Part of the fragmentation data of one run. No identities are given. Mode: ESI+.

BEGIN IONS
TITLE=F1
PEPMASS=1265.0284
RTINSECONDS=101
543.4556 6
544.6974 9
553.6449 7
563.1633 12
569.7893 5
644.0176 100
645.0164 17
646.0372 6
665.8610 10
755.9020 5
897.6537 5
1032.6449 8
1062.5077 6
1118.9828 6
END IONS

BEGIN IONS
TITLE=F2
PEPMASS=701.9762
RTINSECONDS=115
256.1107 10
518.0246 11
519.9634 8
569.0731 11
582.0427 6
599.7180 10
602.0211 18
641.5160 8
644.0108 100
645.0098 6
666.9603 8
685.9833 9
698.0079 9
END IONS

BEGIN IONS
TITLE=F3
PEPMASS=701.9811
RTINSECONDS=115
281.0417 17
323.8974 15
340.9081 16
354.9393 14
488.6845 12
582.0029 22
586.0397 12
602.0228 59
602.0817 14
622.0181 17
641.0335 15
644.0178 100
657.9637 14
685.9953 11
END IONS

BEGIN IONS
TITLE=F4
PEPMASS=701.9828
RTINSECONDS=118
320.1897 11
437.9228 15
475.9731 19
542.1660 12
543.7059 10
562.0524 10
572.6590 12
579.9916 10
602.0254 63
637.9771 14
644.0042 100
644.9885 12
657.9877 13
685.9767 16
END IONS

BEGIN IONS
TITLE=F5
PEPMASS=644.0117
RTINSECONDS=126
125.9973 17
142.0088 12
351.9569 10
365.2141 12
407.0007 14
455.9857 11
456.9827 10
478.7753 10
497.7941 11
542.0021 13
582.0154 19
602.0107 31
619.9754 12
644.0062 100
END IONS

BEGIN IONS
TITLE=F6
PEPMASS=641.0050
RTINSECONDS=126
295.1825 13
309.9496 13
329.9921 17
399.3846 10
455.9623 11
477.9691 18
521.9979 10
538.0171 11
539.9771 23
582.0168 11
583.0404 19
602.0086 100
603.0164 19
640.9995 20
END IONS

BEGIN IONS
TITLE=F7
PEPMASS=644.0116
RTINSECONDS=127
237.1057 13
351.9624 13
374.1154 11
376.2152 12
394.9676 23
497.8795 15
517.9940 26
537.4614 14
539.9752 14
581.7948 12
582.0082 22
602.0176 100
617.9490 12
640.9686 11
END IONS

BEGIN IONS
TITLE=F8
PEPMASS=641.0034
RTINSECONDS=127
413.8616 9
518.0024 13
538.0067 11
539.0013 7
539.9914 7
548.7936 10
562.0279 9
563.0016 8
582.0048 10
583.8705 8
602.0229 100
603.0293 31
622.0328 7
637.9698 9
END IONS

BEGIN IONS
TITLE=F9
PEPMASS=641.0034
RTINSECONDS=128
218.0461 14
288.9235 11
473.7776 10
506.5099 17
518.0057 16
539.9911 21
544.6761 11
582.0530 10
601.8118 9
601.9511 10
602.0273 100
603.0287 19
603.9835 11
621.9653 17
END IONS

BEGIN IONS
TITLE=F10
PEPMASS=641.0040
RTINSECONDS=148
194.9376 6
216.9933 6
369.8857 6
388.9104 6
456.0008 9
457.8962 6
518.0173 7
522.0164 6
540.0125 8
575.9698 7
601.9628 8
602.0270 100
603.0275 20
640.9971 8
END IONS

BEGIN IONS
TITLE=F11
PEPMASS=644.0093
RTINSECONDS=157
289.9557 21
290.0029 13
293.1028 12
316.9637 11
371.9775 14
372.9923 12
508.2055 12
522.0041 13
581.9651 12
599.9784 16
602.0264 100
603.0124 17
603.0679 13
644.0060 66
END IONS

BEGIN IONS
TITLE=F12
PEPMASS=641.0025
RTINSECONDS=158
120.9630 20
191.0470 27
276.9218 25
517.9645 19
539.9620 18
581.9907 18
601.9299 21
601.9814 72
602.0206 100
602.1057 20
603.0411 59
623.0432 19
634.6379 18
637.5497 21
END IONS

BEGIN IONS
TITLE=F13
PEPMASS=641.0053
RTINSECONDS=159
171.1431 13
288.9081 9
300.9893 12
373.9608 9
391.9975 11
475.9743 11
517.9891 15
520.0030 11
562.0026 11
602.0139 100
603.0120 25
603.0527 29
619.9863 10
622.0265 14
END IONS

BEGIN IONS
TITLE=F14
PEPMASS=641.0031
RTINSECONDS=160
308.9718 9
314.8370 11
321.0097 10
370.0092 10
485.8317 8
490.9389 10
499.9959 10
520.0242 11
522.6727 9
602.0250 100
602.1115 10
603.0172 27
622.0308 13
641.0067 44
END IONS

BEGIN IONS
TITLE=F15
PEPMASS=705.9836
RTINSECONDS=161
351.8805 11
455.9862 11
602.0095 36
603.0303 11
617.9060 12
622.0371 17
639.9909 15
644.0121 100
644.1564 17
645.0024 20
647.0259 15
658.9943 15
665.9693 12
705.9840 68
END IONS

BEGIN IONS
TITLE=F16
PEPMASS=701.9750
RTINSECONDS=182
280.0759 13
371.1014 12
410.8205 15
416.2368 11
446.8145 12
446.8680 10
458.8013 12
529.1250 15
550.7562 16
622.0302 14
644.0247 100
644.9806 13
645.0257 15
686.1580 13
END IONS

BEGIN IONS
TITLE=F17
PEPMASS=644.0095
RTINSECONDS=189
158.9073 12
162.9187 11
225.0365 14
292.9417 10
316.9406 11
353.9681 11
364.0289 10
415.9864 16
518.0131 19
531.1177 11
582.0184 14
602.0242 100
603.0347 20
644.0009 74
END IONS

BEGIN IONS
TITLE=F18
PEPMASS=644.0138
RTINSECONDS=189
146.9844 13
185.9135 15
247.9497 16
331.9536 15
455.9292 14
477.9959 15
517.9121 12
562.0032 15
582.0106 24
582.0738 16
602.0032 100
603.0215 28
620.0047 15
644.0089 41
END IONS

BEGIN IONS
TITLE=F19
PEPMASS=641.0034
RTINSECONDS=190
293.9579 11
340.0000 11
385.9364 14
409.0190 11
470.9797 10
514.9258 11
521.9908 15
542.0473 20
601.8768 12
602.0338 100
603.0181 38
603.0608 15
603.9528 13
620.0148 12
END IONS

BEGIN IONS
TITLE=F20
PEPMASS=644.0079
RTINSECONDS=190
168.9539 15
212.9184 14
248.0456 11
286.9302 13
287.9515 12
363.0732 13
411.0093 15
502.0018 12
507.1697 14
518.0087 11
582.0170 12
602.0215 100
603.0405 11
644.0090 83
END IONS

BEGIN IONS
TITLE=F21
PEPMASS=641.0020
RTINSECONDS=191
277.9867 8
279.9743 13
436.0316 6
447.8524 7
474.9294 6
477.9947 12
539.9810 12
581.9720 8
602.0306 100
602.9941 20
604.0098 8
617.9368 9
631.9877 9
639.2610 14
END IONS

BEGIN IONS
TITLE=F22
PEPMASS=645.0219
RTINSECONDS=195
125.9952 38
248.8121 33
378.9356 38
444.1395 34
448.8411 32
461.2052 50
466.6981 41
500.9193 28
602.0197 50
602.0792 28
602.9908 40
603.0555 40
621.0709 35
645.0311 100
END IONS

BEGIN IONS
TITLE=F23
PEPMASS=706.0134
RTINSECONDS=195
474.9454 9
484.7115 12
490.9284 13
601.9897 8
602.0669 20
603.9996 11
621.9667 10
622.9877 11
643.9806 100
644.0583 81
644.9674 48
645.0679 13
657.9503 9
706.0181 34
END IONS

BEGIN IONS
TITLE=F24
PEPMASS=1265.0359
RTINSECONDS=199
163.0314 9
182.0751 10
469.2242 10
527.7487 10
643.9315 19
644.0228 100
645.0170 31
688.6505 8
726.5082 8
850.0529 12
880.3974 17
993.7294 11
1098.5457 8
1138.4369 11
END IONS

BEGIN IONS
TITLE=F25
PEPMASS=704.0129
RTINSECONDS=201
147.1098 11
366.9594 9
407.9996 10
444.7759 7
476.8094 8
602.0134 16
603.1385 10
644.0254 100
644.0916 41
644.1279 36
645.0113 47
645.1242 13
659.1652 10
660.0810 11
END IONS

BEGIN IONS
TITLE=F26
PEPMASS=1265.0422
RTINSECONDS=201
176.0692 10
453.8611 8
472.9498 7
602.9120 10
619.6546 8
644.0073 100
645.0234 28
646.0871 8
725.0067 14
761.8740 11
794.7976 7
849.3422 10
974.9354 8
1207.2860 7
END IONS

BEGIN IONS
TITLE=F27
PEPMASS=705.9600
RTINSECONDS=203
171.1301 11
320.9745 11
367.8516 9
425.2725 10
441.1732 14
467.7929 12
560.7286 9
602.0369 17
622.0574 10
643.9089 17
643.9537 19
644.0420 100
644.1485 11
702.3810 9
END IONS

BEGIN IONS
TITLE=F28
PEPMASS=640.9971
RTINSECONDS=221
311.0008 21
331.9473 18
393.9960 18
456.9770 23
457.9927 17
468.9712 21
489.8147 21
518.9726 19
554.9259 21
601.9532 50
602.0255 100
602.9810 23
603.0807 20
605.0195 18
END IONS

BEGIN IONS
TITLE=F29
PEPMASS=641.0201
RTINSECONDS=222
272.2910 5
286.9292 6
299.9770 7
393.9226 6
498.8506 4
517.9584 4
539.9293 4
579.9375 9
582.0156 9
601.9158 4
602.0174 100
602.9614 5
604.0318 5
610.4229 4
END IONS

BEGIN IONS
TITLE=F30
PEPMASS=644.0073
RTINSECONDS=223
229.9271 20
232.9144 14
287.1035 14
330.9970 14
348.9537 15
523.5798 19
528.3932 15
540.0028 39
551.9932 14
602.0237 100
603.0082 13
638.9617 16
641.5287 20
644.0009 46
END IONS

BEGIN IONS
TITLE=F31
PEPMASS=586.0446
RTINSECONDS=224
144.0590 15
170.8579 20
313.9780 17
320.9731 17
331.9258 16
365.9967 21
373.0246 20
393.9410 35
455.9826 15
509.0757 19
557.9252 36
558.0113 100
558.7863 14
586.0389 38
END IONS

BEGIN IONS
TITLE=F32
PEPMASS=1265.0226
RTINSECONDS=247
380.9863 14
402.8595 16
413.2465 11
590.8180 11
607.2600 11
608.6038 13
622.0378 13
643.9855 100
644.9797 13
812.1793 12
950.1650 11
1007.7444 13
1136.7899 14
1155.5168 12
END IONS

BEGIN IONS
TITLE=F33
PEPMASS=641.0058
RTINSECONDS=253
248.1744 13
269.9984 10
373.0914 10
454.0418 10
488.9174 14
517.9836 12
521.0100 12
540.0070 15
540.9766 13
582.0080 14
601.4551 11
602.0228 100
603.0392 35
641.0031 14
END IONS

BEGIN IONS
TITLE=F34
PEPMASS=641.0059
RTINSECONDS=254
145.0996 11
298.9777 12
435.9832 10
454.1413 10
476.9817 11
519.3478 11
532.0538 10
540.9913 12
557.0215 10
582.0129 17
600.9155 11
602.0269 100
603.0388 10
604.0101 12
END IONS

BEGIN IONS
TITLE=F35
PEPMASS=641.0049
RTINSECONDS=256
207.9660 13
256.9839 8
373.9609 9
380.9888 7
396.9727 9
410.7690 13
416.9956 9
440.9783 8
480.8123 9
518.0158 7
538.0518 11
602.0265 100
603.0164 22
622.0201 9
END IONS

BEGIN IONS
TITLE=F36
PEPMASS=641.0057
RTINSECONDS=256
245.1145 11
264.8409 10
351.8983 10
413.1689 13
431.7804 12
513.9407 9
519.9990 10
537.3600 10
537.9916 12
601.9687 11
602.0266 100
603.0316 19
604.0176 12
622.0017 11
END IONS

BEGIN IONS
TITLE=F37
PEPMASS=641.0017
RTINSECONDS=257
204.8882 27
270.0271 23
290.9517 21
424.7931 26
455.9361 25
518.0054 31
581.9998 34
601.9998 100
602.0496 83
602.1067 45
603.0021 24
603.0515 28
603.0994 29
622.0490 21
END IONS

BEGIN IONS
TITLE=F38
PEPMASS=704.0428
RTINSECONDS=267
158.0699 16
209.1196 13
266.0663 12
266.8791 18
293.0205 14
304.9702 14
382.0102 12
421.9766 18
466.0597 14
582.0240 12
602.0189 16
644.0101 100
644.0660 18
695.9697 12
END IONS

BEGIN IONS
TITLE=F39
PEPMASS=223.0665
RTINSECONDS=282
123.1219 19
164.9786 21
183.9919 15
189.0104 11
189.0356 15
190.9983 51
192.0004 14
192.9971 24
194.9867 18
207.0317 100
208.0306 29
209.0083 60
209.0326 31
211.0139 13
END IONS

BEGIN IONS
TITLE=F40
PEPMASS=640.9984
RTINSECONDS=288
117.0079 8
175.9747 9
254.1416 8
262.7789 8
381.0152 9
474.0661 8
491.0297 8
533.0037 10
578.9218 10
582.0219 11
583.0041 10
602.0394 100
603.0141 8
622.0519 13
END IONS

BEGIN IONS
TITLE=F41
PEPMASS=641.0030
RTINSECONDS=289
210.8835 21
327.9776 18
333.0338 18
419.0064 15
476.8277 14
481.0453 15
489.7893 15
551.8468 15
561.9971 19
582.0222 22
601.9510 63
602.0161 100
602.9945 17
637.9461 25
END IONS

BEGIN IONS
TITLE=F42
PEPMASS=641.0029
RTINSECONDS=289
198.9309 12
243.0889 12
348.8407 18
371.9421 14
481.0778 14
518.0073 13
531.2443 12
538.0070 19
601.6877 13
601.9774 53
602.0532 100
603.0490 18
623.0649 13
641.0065 13
END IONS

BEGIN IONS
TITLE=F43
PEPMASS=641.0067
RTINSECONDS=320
178.8883 11
195.0053 12
217.0724 15
219.0151 12
277.0832 12
278.0131 12
352.8475 10
354.2000 15
470.0039 16
483.2114 17
562.0496 11
602.0234 100
602.9418 11
603.0430 21
END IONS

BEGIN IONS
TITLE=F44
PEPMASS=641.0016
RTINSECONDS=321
148.9895 24
168.8654 11
275.0902 9
278.2110 14
330.9530 15
381.2117 11
510.7837 13
513.0920 10
519.0524 10
522.0377 11
582.0226 14
602.0279 100
603.0088 13
603.0377 13
END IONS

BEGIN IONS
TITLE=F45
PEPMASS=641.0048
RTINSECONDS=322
191.9611 12
221.9382 9
309.9986 9
320.9897 13
351.2593 11
393.0350 9
418.7527 8
539.0710 11
540.0084 10
548.7107 11
555.0118 9
578.9822 11
602.0273 100
603.0307 29
END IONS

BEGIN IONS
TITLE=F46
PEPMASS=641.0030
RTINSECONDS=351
152.8848 31
216.8532 32
419.2039 26
420.0479 23
431.0143 28
510.7276 23
538.0056 26
553.1501 27
558.0521 24
602.0201 100
602.3561 24
603.0076 49
604.0311 24
638.9416 27
END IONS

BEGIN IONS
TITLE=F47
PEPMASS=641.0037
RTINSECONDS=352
125.9926 18
195.9533 19
231.1543 27
312.2662 20
407.2212 19
413.2115 17
415.0241 18
523.0330 22
540.0103 19
551.0388 19
559.9468 24
600.9327 28
601.9683 19
602.0199 100
END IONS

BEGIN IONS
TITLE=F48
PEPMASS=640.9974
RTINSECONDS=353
98.0611 42
227.0843 41
300.9985 31
393.1712 29
474.4285 29
496.9440 22
512.6195 34
517.9815 38
539.9855 28
562.0301 30
602.0114 100
603.0180 27
603.0724 23
639.0048 42
END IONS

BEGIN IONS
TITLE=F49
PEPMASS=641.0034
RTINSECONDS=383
272.9027 61
339.1649 57
384.7812 97
410.2603 61
418.7555 52
536.4974 53
541.0034 47
558.0070 55
586.9955 56
587.0346 68
589.0595 44
590.4749 55
602.0198 100
633.3856 74
END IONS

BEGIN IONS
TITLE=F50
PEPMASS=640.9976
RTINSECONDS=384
184.0796 47
338.8268 26
369.1825 26
403.3081 26
484.2524 21
504.6586 20
521.0005 25
524.1061 28
540.0170 22
579.0761 23
602.0126 100
603.0344 22
615.9749 29
622.0411 24
END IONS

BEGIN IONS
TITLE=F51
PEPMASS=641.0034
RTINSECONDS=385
154.8889 30
267.9445 36
270.8276 34
276.9231 36
317.1366 43
373.0106 29
391.0385 31
413.0419 40
478.4959 52
511.1851 35
518.9064 29
552.0161 27
602.0311 100
623.3589 30
END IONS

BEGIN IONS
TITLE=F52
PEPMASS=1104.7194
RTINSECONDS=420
154.9796 13
283.2919 16
292.7985 13
293.1698 16
299.2638 13
313.2632 13
363.8958 13
438.6578 19
523.4238 13
682.5558 15
682.6381 100
683.5406 17
683.6334 89
942.6427 15
END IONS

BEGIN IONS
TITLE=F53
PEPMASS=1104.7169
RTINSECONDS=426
145.0846 21
191.0656 18
351.1494 15
377.2372 14
536.4713 17
549.4920 16
585.2095 21
644.0009 19
646.6088 18
680.6551 28
682.6191 51
683.6302 100
780.5372 19
1037.2413 14
END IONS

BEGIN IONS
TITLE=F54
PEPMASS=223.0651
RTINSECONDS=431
116.9694 44
123.0863 54
162.1339 49
169.0339 63
190.9953 35
192.0062 61
200.9831 46
207.0296 100
209.0442 57
213.0028 63
END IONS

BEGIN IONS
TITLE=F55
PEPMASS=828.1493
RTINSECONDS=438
170.0858 17
184.0954 15
213.1035 13
231.1151 14
388.1157 20
463.2113 12
546.4952 11
598.3568 14
675.3318 19
680.5149 12
733.4188 12
739.4145 13
739.5070 19
828.1556 100
END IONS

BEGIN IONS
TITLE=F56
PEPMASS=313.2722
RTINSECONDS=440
191.0105 16
205.0332 14
207.0352 19
225.0418 100
227.0210 15
229.0004 25
248.9897 36
265.0234 63
266.9975 47
281.0550 44
282.0642 15
283.0289 38
284.0303 19
299.0629 33
END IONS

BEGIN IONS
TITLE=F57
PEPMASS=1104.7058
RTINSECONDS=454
254.8242 14
270.2795 17
300.1208 16
300.2838 24
502.1986 17
519.1978 12
538.4777 14
539.5041 13
599.3568 13
680.6454 18
681.6452 12
682.6284 100
683.6303 46
700.6505 13
END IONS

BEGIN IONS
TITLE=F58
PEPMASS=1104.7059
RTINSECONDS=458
105.0713 14
271.2212 13
380.7238 12
440.4113 11
476.1750 13
552.4951 12
581.1994 14
680.6623 20
682.6333 100
683.6393 46
684.6293 22
866.5263 16
987.4448 10
1102.6176 11
END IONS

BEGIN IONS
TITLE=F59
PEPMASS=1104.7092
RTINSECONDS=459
197.1908 16
299.2561 14
358.2874 20
385.3793 11
413.2564 13
585.1875 16
586.9984 13
665.6229 16
680.6567 13
682.4045 12
682.6376 100
683.6407 71
745.9427 11
1046.3329 15
END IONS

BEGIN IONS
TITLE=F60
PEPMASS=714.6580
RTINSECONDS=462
95.0879 25
177.1714 18
264.2568 24
265.2530 33
278.2481 17
282.2781 100
297.3029 19
300.2856 31
337.2669 25
367.1455 18
577.5007 35
654.5115 18
661.6274 17
696.6560 56
END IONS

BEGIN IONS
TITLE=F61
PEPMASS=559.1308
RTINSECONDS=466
223.0632 6
224.0594 4
225.0535 7
226.0412 6
227.0364 4
266.9881 4
283.0520 3
287.0070 6
300.0625 11
301.0571 5
356.0732 4
357.0657 5
373.0957 4
559.1304 100
END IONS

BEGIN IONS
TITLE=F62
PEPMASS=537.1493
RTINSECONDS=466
207.0297 39
223.0654 97
225.0511 31
267.0083 52
268.9976 14
281.0497 46
285.0098 77
286.0006 18
299.0619 34
300.0683 18
355.0690 100
356.0721 40
357.0643 31
359.0229 21
END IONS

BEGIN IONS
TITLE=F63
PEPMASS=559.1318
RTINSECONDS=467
163.1459 10
210.0206 8
224.0701 11
269.2647 11
282.0456 12
285.0121 10
285.0377 9
287.0097 8
288.0060 8
302.0722 11
356.0635 10
357.0658 18
376.0795 11
559.1292 100
END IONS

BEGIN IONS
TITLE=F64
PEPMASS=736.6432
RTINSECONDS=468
123.1134 14
126.0563 22
184.0742 27
235.2459 15
260.8293 11
270.9779 15
339.2973 13
389.2306 11
398.2914 13
502.7105 14
550.4832 15
578.5281 11
638.7441 12
736.6525 100
END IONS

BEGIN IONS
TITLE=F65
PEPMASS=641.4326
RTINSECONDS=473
216.1021 65
221.1696 40
252.2673 30
256.0205 31
284.2641 39
314.7393 50
343.2337 42
355.2422 26
391.2961 66
412.3910 37
622.6135 32
637.4375 27
639.4211 31
641.4291 100
END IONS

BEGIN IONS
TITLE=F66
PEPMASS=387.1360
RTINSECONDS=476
104.9686 13
147.0638 61
149.0453 99
167.0559 59
168.0609 16
175.0239 16
248.9853 23
252.0399 18
281.0475 35
282.0481 27
299.0598 100
300.0613 17
301.0588 23
385.2851 13
END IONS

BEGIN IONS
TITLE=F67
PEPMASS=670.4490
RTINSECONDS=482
120.9970 19
175.1335 15
296.2570 18
374.2168 14
441.2869 16
507.7838 16
573.4651 17
575.4913 60
576.4990 14
596.3625 15
622.0210 100
623.0309 32
626.8135 18
667.5585 31
END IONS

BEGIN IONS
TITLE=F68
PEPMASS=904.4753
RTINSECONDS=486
159.1230 10
225.1284 8
261.2176 10
303.9948 9
305.9819 100
306.0205 7
306.9809 28
335.2520 8
423.1505 9
465.2471 8
493.1567 9
656.6809 8
738.4940 9
904.4798 23
END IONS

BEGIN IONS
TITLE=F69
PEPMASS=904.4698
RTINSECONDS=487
177.0182 10
230.1088 8
289.9650 8
303.9900 19
305.9805 100
361.0983 10
469.3006 8
523.4694 8
736.6357 10
738.5193 9
739.4994 8
892.9241 9
900.9354 8
904.4812 40
END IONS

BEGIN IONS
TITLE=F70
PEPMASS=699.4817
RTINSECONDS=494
117.0946 33
131.0500 21
135.1187 33
149.0168 18
184.0769 100
239.2354 17
300.2086 18
300.2910 16
526.4584 16
576.5259 17
600.5033 43
682.6321 19
683.6255 18
697.4660 18
END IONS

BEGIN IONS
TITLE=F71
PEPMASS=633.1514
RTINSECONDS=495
225.0566 9
268.0051 4
281.0488 3
282.0586 4
283.0638 3
284.0464 3
284.9954 5
300.0618 4
355.0743 8
356.0826 4
357.0683 4
358.0724 6
359.0705 3
633.1477 100
END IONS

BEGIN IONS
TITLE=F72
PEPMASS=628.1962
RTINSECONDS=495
223.0628 70
225.0581 28
267.0019 22
281.0537 32
285.0114 46
286.0132 18
299.0617 44
341.0187 18
355.0695 100
356.0709 44
357.0695 30
359.0305 32
371.1004 19
372.1060 18
END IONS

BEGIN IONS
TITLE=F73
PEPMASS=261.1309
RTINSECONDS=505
134.0720 10
135.1204 11
145.0786 12
162.1018 10
182.1245 9
184.0967 10
206.1578 9
259.1636 7
261.1337 100
END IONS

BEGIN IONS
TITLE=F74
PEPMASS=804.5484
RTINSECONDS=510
146.9789 100
181.9469 14
184.0748 36
253.1018 15
288.0968 14
413.2670 21
436.9897 15
447.3385 16
599.5200 15
621.4934 40
622.4721 27
738.4884 14
745.4766 41
804.5462 19
END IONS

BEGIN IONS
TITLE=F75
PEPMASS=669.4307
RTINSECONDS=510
161.1055 10
246.8416 6
286.8257 8
313.2659 9
386.2763 7
386.3170 11
426.2804 8
426.7237 7
441.1580 7
575.5053 15
622.0295 100
623.0345 22
666.9505 7
669.4287 12
END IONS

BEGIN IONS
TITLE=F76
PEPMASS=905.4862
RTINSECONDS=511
104.1077 11
135.1277 11
159.1411 12
162.0783 12
243.2068 10
305.9835 100
306.9839 15
446.7186 16
736.6080 11
737.6423 11
738.4921 16
839.5123 13
862.1406 12
902.7133 11
END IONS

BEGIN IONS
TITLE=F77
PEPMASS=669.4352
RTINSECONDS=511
123.0561 12
137.0657 8
180.1174 8
240.8511 10
269.1375 11
283.2817 9
284.7951 9
575.4976 19
590.9850 9
622.0207 100
623.0393 9
624.0698 11
647.4221 8
667.5584 10
END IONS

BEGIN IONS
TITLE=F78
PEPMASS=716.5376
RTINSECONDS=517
96.0911 3
109.1006 6
137.1350 3
239.2396 8
263.2344 6
264.2361 3
282.2760 7
307.2813 4
313.2693 5
338.2722 4
575.4966 100
576.4981 33
577.5106 10
578.5245 4
END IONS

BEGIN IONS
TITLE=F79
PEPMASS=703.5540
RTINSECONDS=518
145.1093 14
176.1170 19
184.0721 100
189.1627 18
194.0688 15
226.0547 13
245.2298 18
257.0934 14
266.8517 14
277.2114 16
488.8716 18
539.2930 15
563.4910 19
564.5162 14
END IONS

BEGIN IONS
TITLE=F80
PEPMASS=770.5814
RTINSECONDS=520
125.0003 11
140.0862 5
161.1157 5
184.0723 100
184.9038 5
185.0749 14
195.0167 5
303.2036 5
405.3716 5
466.9832 5
505.2979 5
575.5212 6
652.4514 8
668.3205 7
END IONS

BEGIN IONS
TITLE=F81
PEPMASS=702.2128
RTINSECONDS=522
223.0618 33
225.0448 22
281.0507 24
285.0089 32
299.0624 38
300.0634 14
341.0210 26
355.0706 100
356.0730 33
357.0689 28
359.0255 32
360.0259 17
371.1021 25
429.0877 33
END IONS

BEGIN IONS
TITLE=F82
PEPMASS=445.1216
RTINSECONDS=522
147.0650 23
167.0550 27
207.0329 34
224.0625 11
225.0437 29
281.0460 16
324.9430 10
324.9687 11
325.9703 11
341.0135 100
342.0165 21
342.9849 11
359.0300 57
360.0257 22
END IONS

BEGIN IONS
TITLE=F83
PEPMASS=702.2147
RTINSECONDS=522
223.0623 49
225.0435 20
266.9968 17
281.0512 26
285.0087 23
299.0618 54
300.0615 15
341.0147 29
355.0672 100
356.0701 33
357.0657 25
359.0275 42
371.1015 14
429.0893 25
END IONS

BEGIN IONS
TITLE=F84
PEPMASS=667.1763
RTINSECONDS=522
147.0671 16
149.0442 22
167.0543 22
225.0418 32
239.0924 21
267.0007 18
285.0067 15
299.0603 18
341.0192 72
342.0166 32
355.0663 30
359.0268 100
360.0322 36
429.0868 27
END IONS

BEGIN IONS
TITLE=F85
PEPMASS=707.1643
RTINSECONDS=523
148.0678 4
184.0707 6
223.0617 10
225.0591 4
285.0023 5
299.0629 10
300.0636 4
301.0593 6
343.0161 4
355.0694 9
356.0673 8
357.0670 9
361.0235 5
707.1663 100
END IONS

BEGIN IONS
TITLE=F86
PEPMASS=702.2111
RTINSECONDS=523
223.0597 50
224.0622 17
267.0006 18
267.9949 18
281.0497 36
282.0510 19
299.0595 46
341.0190 36
355.0693 100
356.0700 55
359.0251 33
360.0291 26
371.1021 19
429.0879 21
END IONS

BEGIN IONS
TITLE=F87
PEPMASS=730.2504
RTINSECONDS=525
163.1485 21
167.0549 21
168.8052 15
177.0001 14
184.0710 81
185.0733 21
221.0816 14
320.2299 14
411.1305 15
589.5330 26
727.4654 36
727.5963 16
727.9742 100
728.4415 16
END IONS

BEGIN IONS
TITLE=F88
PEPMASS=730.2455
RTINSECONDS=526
113.9988 16
149.1325 18
184.0744 23
184.1132 16
198.0847 13
241.1335 15
247.2043 20
308.2977 15
483.3114 16
575.5143 21
589.5201 34
727.4719 100
727.9648 37
728.4802 14
END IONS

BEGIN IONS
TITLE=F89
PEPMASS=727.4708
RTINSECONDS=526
120.9686 16
167.0608 14
184.0776 14
190.9057 24
221.0764 16
263.2471 21
311.0163 17
355.0673 13
369.1345 13
371.1079 12
446.8586 14
458.3698 14
688.6015 15
727.4783 100
END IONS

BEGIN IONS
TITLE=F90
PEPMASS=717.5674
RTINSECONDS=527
95.0871 11
123.1134 7
161.1375 7
175.1454 7
239.2359 8
263.2331 20
282.2796 9
306.2792 18
313.2638 7
575.5001 100
576.5044 48
577.5033 20
578.5295 8
697.6335 8
END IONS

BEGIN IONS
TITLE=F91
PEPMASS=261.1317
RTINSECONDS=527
136.0998 10
145.0576 11
148.9725 5
167.0646 17
189.8650 9
199.1431 3
204.0938 6
261.1318 100
END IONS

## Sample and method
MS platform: maXis
Study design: Fungus garden extracts from Trachymyrmex septentrionalis ant colonies were profiled by LC-MS/MS to test an ion identity networking workflow. The design is observational across colonies, with methanol blanks and a standard mix.
Sample: method: reverse phase C18, ESI positive, maXis Q-TOF; run type: blank
Data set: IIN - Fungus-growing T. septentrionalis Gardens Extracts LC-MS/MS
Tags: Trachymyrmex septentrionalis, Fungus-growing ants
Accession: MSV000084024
